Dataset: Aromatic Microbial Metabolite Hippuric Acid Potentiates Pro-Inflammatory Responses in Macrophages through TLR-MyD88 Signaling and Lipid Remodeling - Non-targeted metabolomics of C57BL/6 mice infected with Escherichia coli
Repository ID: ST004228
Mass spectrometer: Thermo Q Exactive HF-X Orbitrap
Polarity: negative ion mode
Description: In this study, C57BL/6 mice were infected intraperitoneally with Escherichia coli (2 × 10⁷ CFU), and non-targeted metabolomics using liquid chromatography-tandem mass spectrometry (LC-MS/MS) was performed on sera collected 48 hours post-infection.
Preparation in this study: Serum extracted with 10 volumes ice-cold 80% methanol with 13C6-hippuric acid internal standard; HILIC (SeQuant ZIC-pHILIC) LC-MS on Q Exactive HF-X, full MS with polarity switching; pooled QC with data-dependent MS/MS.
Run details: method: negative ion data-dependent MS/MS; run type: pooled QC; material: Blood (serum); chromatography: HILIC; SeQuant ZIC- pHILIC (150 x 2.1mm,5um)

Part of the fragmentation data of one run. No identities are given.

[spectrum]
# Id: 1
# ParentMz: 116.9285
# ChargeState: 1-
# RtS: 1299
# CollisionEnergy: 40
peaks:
100.926 : 999

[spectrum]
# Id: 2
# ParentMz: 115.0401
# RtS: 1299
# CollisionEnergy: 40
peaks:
81.031 : 218; 97.931 : 999

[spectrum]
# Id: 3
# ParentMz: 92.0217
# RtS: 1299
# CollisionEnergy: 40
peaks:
59.967 : 63; 60.967 : 94; 74.991 : 240; 75.990 : 999; 75.994 : 178; 92.021 : 105

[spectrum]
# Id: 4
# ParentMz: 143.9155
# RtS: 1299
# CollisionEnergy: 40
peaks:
95.879 : 291; 99.926 : 999; 137.957 : 291

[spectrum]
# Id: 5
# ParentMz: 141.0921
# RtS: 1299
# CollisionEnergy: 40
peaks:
76.962 : 624; 137.059 : 567; 141.093 : 999

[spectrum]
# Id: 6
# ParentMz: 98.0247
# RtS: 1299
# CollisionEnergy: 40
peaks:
51.380 : 78; 51.562 : 92; 75.156 : 90; 98.025 : 999

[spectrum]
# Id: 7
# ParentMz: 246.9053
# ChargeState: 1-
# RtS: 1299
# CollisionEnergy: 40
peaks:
54.054 : 42; 60.034 : 39; 95.901 : 38; 164.992 : 41; 220.190 : 42; 246.906 : 999

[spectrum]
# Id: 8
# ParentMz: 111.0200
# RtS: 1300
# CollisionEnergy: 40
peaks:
65.999 : 771; 66.056 : 417; 111.020 : 999

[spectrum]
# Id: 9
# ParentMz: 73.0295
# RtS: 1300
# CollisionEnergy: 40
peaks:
72.993 : 10; 73.029 : 999

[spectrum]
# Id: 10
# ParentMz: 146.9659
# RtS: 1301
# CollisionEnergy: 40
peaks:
61.988 : 999; 65.398 : 97; 66.771 : 97; 68.216 : 110; 77.299 : 99; 101.582 : 117; 111.564 : 96

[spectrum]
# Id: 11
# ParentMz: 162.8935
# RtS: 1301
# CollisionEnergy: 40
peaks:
56.995 : 38; 61.988 : 38; 72.043 : 10; 89.043 : 18; 116.921 : 227; 118.993 : 14; 122.968 : 37; 133.066 : 76; 135.045 : 13; 145.891 : 55;
147.031 : 13; 147.082 : 17; 162.894 : 999

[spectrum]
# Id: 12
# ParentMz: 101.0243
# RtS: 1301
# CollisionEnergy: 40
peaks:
50.810 : 888; 50.977 : 903; 51.612 : 999; 56.091 : 986

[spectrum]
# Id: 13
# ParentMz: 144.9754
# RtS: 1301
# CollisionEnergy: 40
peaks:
50.365 : 946; 67.117 : 929; 97.518 : 999

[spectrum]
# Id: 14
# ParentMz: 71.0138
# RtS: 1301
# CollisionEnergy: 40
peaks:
62.910 : 155; 71.014 : 999

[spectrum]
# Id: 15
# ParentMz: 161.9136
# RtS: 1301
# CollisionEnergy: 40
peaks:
115.921 : 999; 161.914 : 172

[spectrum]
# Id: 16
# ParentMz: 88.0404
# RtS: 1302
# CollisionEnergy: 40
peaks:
84.116 : 601; 88.041 : 999

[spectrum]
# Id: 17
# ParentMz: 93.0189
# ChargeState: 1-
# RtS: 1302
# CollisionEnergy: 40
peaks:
65.040 : 999; 73.012 : 213; 74.991 : 718; 76.988 : 444

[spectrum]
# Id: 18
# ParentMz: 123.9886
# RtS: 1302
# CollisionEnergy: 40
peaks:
55.439 : 984; 63.088 : 999; 64.383 : 814; 65.391 : 937; 66.004 : 806; 70.475 : 933

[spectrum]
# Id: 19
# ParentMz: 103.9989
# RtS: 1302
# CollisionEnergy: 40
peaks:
60.659 : 909; 94.876 : 999; 98.007 : 913

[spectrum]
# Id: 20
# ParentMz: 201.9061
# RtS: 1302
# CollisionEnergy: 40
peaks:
99.926 : 42; 116.929 : 999

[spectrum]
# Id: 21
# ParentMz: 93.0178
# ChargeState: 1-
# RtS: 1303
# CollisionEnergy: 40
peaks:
65.040 : 999; 73.011 : 316; 74.991 : 755; 76.988 : 569

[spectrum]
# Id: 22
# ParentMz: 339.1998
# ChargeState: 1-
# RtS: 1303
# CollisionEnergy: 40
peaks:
61.988 : 215; 183.012 : 493; 339.200 : 999

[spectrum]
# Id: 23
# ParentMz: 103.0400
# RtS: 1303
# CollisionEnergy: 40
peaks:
75.826 : 999; 77.325 : 910

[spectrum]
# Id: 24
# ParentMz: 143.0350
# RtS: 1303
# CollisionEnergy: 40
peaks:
63.840 : 998; 84.865 : 941; 99.698 : 999

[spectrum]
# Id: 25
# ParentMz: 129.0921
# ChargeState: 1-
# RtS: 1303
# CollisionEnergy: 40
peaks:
59.916 : 101; 104.460 : 165; 129.092 : 999

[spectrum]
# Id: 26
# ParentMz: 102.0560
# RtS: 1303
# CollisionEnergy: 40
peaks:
61.988 : 999; 73.030 : 514

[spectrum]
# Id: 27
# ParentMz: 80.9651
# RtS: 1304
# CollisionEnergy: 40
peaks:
66.076 : 44; 78.959 : 124; 80.965 : 999

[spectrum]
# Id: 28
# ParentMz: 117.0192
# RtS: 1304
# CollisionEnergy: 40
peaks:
99.926 : 999

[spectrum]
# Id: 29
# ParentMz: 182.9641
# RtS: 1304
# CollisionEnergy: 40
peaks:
68.996 : 657; 90.923 : 622; 95.014 : 336; 106.919 : 238; 109.017 : 340; 112.985 : 620; 121.852 : 247; 123.009 : 736; 137.012 : 439; 153.007 : 999

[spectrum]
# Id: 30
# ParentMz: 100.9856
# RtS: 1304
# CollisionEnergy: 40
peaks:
51.606 : 895; 57.567 : 893; 60.993 : 999; 78.061 : 904; 81.744 : 926
